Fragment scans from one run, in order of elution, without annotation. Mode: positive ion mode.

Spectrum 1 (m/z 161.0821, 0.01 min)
tall (>40%): 161.082, 120.056, 93.045 | medium (10-40%): 68.050, 64.063, 121.064, 96.045, 119.061, 134.071, 95.061, 79.030, 54.034, 92.050 | short (<10%): 111.056, 69.045, 67.030, 108.056, 94.053, 80.050, 94.040, 105.045, 110.060, 144.056, 107.060, 114.989

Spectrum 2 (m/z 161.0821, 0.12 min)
tall (>40%): 161.082, 120.056, 93.045 | medium (10-40%): 68.050, 121.064, 96.045, 119.060, 54.035, 134.071, 95.061, 79.029, 111.056 | short (<10%): 92.050, 108.056, 69.045, 94.053, 67.030, 94.041, 107.061, 80.050, 128.942, 86.944

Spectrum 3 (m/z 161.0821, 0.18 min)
tall (>40%): 161.082, 120.056, 93.045 | medium (10-40%): 68.050, 121.064, 64.066, 96.045, 95.061, 119.061, 134.071, 64.063, 54.034, 79.030 | short (<10%): 92.050, 67.030, 66.034, 111.056, 108.056, 107.060, 69.045, 144.055, 146.059, 83.943

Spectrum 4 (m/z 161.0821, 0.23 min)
tall (>40%): 161.082, 120.056, 93.045 | medium (10-40%): 68.050, 121.064, 119.061, 96.045, 95.061, 134.071, 92.050, 54.034, 79.030 | short (<10%): 69.045, 111.056, 107.061, 67.030, 108.056, 66.034, 87.059, 94.053, 105.059

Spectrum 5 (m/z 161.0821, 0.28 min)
tall (>40%): 161.082, 120.056, 93.045 | medium (10-40%): 121.064, 68.050, 96.045, 95.061, 119.061, 134.071, 54.035, 79.030, 92.050, 67.030 | short (<10%): 69.045, 111.056, 108.056, 66.034, 94.040, 94.053, 110.060, 144.057, 92.901, 101.053, 74.908

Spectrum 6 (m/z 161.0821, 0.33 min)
tall (>40%): 161.082, 120.056, 93.045 | medium (10-40%): 68.050, 121.064, 96.045, 119.060, 95.061, 79.029, 134.071, 54.035 | short (<10%): 67.030, 69.045, 111.056, 92.050, 107.061, 66.034, 108.056, 57.045, 81.045, 80.050

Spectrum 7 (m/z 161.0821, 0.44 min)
tall (>40%): 161.082, 120.056, 93.045 | medium (10-40%): 68.050, 95.061, 121.064, 96.045, 54.034, 79.030, 134.071, 119.060 | short (<10%): 64.929, 67.030, 92.050, 107.060, 108.055, 111.055, 69.045, 64.926, 64.932, 136.050, 94.053, 66.034, 79.042

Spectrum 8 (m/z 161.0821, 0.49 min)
tall (>40%): 161.082, 120.056, 93.045 | medium (10-40%): 68.050, 121.064, 96.045, 134.071, 95.061, 79.030, 119.060 | short (<10%): 54.034, 111.055, 69.045, 66.034, 92.050, 67.030, 107.061, 108.056, 136.051, 56.050

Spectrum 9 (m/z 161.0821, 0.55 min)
tall (>40%): 161.082, 120.056, 93.045 | medium (10-40%): 68.050, 96.045, 121.063, 95.061, 119.061, 134.071, 79.029, 54.034, 92.050 | short (<10%): 67.030, 69.045, 108.056, 136.050, 111.055, 144.055, 53.029

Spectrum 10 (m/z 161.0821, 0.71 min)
tall (>40%): 161.082, 120.056, 93.045, 68.050 | medium (10-40%): 121.064, 95.061, 119.061, 96.045, 134.071 | short (<10%): 54.035, 67.030, 79.030, 92.050, 111.056, 69.045, 107.060

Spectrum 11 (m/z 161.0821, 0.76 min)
tall (>40%): 161.082, 120.056, 93.045 | medium (10-40%): 68.050, 121.064, 96.045, 119.060, 95.061, 134.071, 54.034, 79.029 | short (<10%): 111.055, 67.030, 69.045, 107.061, 92.050, 108.056, 73.034

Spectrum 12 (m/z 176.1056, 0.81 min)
tall (>40%): 135.078, 176.105, 82.053, 134.071 | medium (10-40%): 94.053, 95.060, 161.081 | short (<10%): 108.068, 120.055, 65.996, 133.100, 68.050, 119.085, 93.045, 148.087

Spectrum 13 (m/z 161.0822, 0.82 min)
tall (>40%): 161.082, 120.056, 93.045, 121.064 | medium (10-40%): 68.050, 134.071, 79.030, 119.060, 95.061, 96.045 | short (<10%): 105.070, 54.035, 119.086, 67.030, 92.050, 138.066, 111.055, 80.037, 135.066, 69.045, 81.045, 107.060, 133.064, 108.056, 133.101, 66.034, 80.050, 144.055

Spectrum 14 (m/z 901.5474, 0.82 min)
tall (>40%): 545.218 | medium (10-40%): 573.213, 517.223, 499.212, 529.223, 546.221, 605.239 | short (<10%): 555.203, 518.229, 527.208, 535.235, 574.216, 69.070, 530.226, 563.228, 473.192, 562.220, 500.223, 501.235, 823.517, 471.219, 577.243, 851.513, 606.241, 83.086, 561.212, 516.213, 528.214

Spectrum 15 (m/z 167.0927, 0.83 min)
tall (>40%): 125.082 | medium (10-40%): 115.964, 117.960 | short (<10%): 167.093, 116.973, 118.967, 133.975

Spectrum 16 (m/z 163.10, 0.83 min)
tall (>40%): 113.964, 84.960 | medium (10-40%): 131.974, 72.938, 112.967, 90.948 | short (<10%): 102.971, 71.941, 62.019, 133.953, 99.948, 115.943, 130.977, 111.968, 107.086, 134.979, 71.930

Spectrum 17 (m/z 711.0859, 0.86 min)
tall (>40%): 322.985, 334.985 | medium (10-40%): 321.977, 307.961 | short (<10%): 323.988, 282.990, 319.961, 280.974, 418.020, 352.995, 221.044, 264.979, 364.996, 209.044, 401.017, 333.978, 340.996, 266.959, 455.978, 335.989, 383.005, 298.985, 485.991, 291.967, 233.045, 279.964, 309.006, 281.980

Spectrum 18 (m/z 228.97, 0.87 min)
tall (>40%): 150.951, 61.011 | medium (10-40%): 168.962 | short (<10%): 180.944, 120.941, 198.955, 135.928, 151.952

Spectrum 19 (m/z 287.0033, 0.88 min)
tall (>40%): 150.951, 134.956 | medium (10-40%): 227.000, 208.990, 152.967, 168.962, 61.011, 268.993, 180.995 | short (<10%): 199.005, 72.938, 90.948, 164.999, 198.987, 79.022, 287.003, 196.990, 245.011, 183.011, 158.974, 243.014, 89.940, 166.979, 184.990, 91.055, 133.959, 178.979, 153.000

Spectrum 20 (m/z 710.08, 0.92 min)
tall (>40%): 322.985, 321.977, 334.985 | medium (10-40%): 418.020, 333.978, 221.045, 281.982, 400.009, 307.961 | short (<10%): 287.972, 401.017, 339.988, 315.966, 279.966, 266.958, 303.967, 209.045, 320.991, 364.996, 319.960, 280.974, 352.997, 264.980, 455.977, 306.955, 282.989, 363.987, 233.044

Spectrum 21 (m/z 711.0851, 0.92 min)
tall (>40%): 322.985, 334.985 | medium (10-40%): 321.977, 418.020, 307.961 | short (<10%): 333.977, 323.988, 319.961, 221.045, 282.989, 264.979, 364.995, 209.044, 455.978, 340.995, 352.995, 401.015, 280.974, 266.959, 281.982, 279.966, 335.988, 400.009, 419.024, 383.007, 287.970, 233.045, 309.977

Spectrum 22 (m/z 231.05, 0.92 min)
tall (>40%): 85.980 | medium (10-40%): 231.048, 114.092 | short (<10%): 150.951, 141.055, 148.970, 152.947, 61.011, 95.050, 63.911, 79.055, 63.007, 84.972, 158.063, 168.961

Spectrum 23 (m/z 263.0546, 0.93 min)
tall (>40%): 195.029, 245.044 | medium (10-40%): 175.039, 217.049, 147.044, 230.021, 235.060, 207.065, 227.034, 189.054, 202.026, 220.036 | short (<10%): 193.049, 263.054, 192.041, 119.049, 179.070, 161.059, 180.005, 153.054, 55.018, 203.034, 199.039, 174.031, 204.042, 178.026, 248.032, 159.044

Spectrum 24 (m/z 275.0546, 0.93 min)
tall (>40%): 159.044, 187.039, 219.065, 205.049, 247.060, 233.044, 275.055, 215.034 | medium (10-40%): 204.042, 232.036, 191.070, 216.041, 229.049, 260.031, 257.044, 131.049, 179.034, 176.047, 177.054 | short (<10%): 243.028, 207.028, 55.018, 171.044, 201.054, 199.039, 188.044, 151.959, 195.948

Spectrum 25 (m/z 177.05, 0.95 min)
tall (>40%): 153.959, 177.053, 132.961 | medium (10-40%): 148.956, 79.022, 149.023, 121.029, 91.055, 162.031, 149.059, 61.011, 93.070, 105.070, 133.959, 150.971, 116.972, 119.049, 108.017 | short (<10%): 105.034, 95.049, 145.029, 116.006, 121.065, 109.065, 65.039, 133.028, 121.101, 79.054

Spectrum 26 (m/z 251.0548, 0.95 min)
tall (>40%): 205.049, 233.044 | medium (10-40%): 219.029, 177.054, 191.034, 175.039, 147.044 | short (<10%): 119.049, 173.023, 190.026, 206.053, 79.022, 149.059, 145.028, 218.021, 234.047, 163.039, 162.031, 192.041, 93.070, 211.027, 134.979, 137.060, 220.032, 161.060, 91.055, 179.033

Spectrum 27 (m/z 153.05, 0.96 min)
tall (>40%): 107.049 | medium (10-40%): 79.055, 135.044 | short (<10%): 123.008, 108.053, 95.049, 79.022, 109.011

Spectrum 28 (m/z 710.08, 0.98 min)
tall (>40%): 322.985, 321.977, 334.985, 418.020 | medium (10-40%): 333.977, 281.981, 400.009, 221.045, 315.966, 307.961 | short (<10%): 339.987, 279.966, 266.958, 303.966, 319.961, 401.017, 287.971, 320.991, 209.045, 352.996, 280.972, 233.045, 340.995, 364.995, 305.982, 383.004, 381.117, 263.971

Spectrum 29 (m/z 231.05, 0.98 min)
tall (>40%): 85.980, 114.092 | medium (10-40%): 231.048, 131.118 | short (<10%): 213.159, 63.914, 148.970, 55.055, 152.948, 214.144, 101.060, 216.041, 150.951, 84.972

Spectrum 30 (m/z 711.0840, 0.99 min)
tall (>40%): 322.984, 334.984 | medium (10-40%): 321.977, 418.019, 333.977, 307.961 | short (<10%): 323.988, 221.044, 319.961, 209.044, 280.974, 352.996, 401.016, 282.989, 340.994, 266.959, 364.996, 264.979, 455.980, 335.988, 281.981, 419.020, 279.966, 383.005, 298.985, 315.966, 400.008, 308.967

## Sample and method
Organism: Euphorbiaceae
Mass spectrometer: Q-Exactive Plus
Study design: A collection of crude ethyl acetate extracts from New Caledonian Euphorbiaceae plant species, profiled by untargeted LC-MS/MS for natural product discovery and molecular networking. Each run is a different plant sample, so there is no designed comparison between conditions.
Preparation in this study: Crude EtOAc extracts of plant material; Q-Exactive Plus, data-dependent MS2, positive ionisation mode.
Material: plant crude extract
Setting: New Caledonia
Extract: ethyl acetate
Method: Q-Exactive Plus, ddMS2, positive mode
Data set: New Caledonian Euphorbiaceae part1
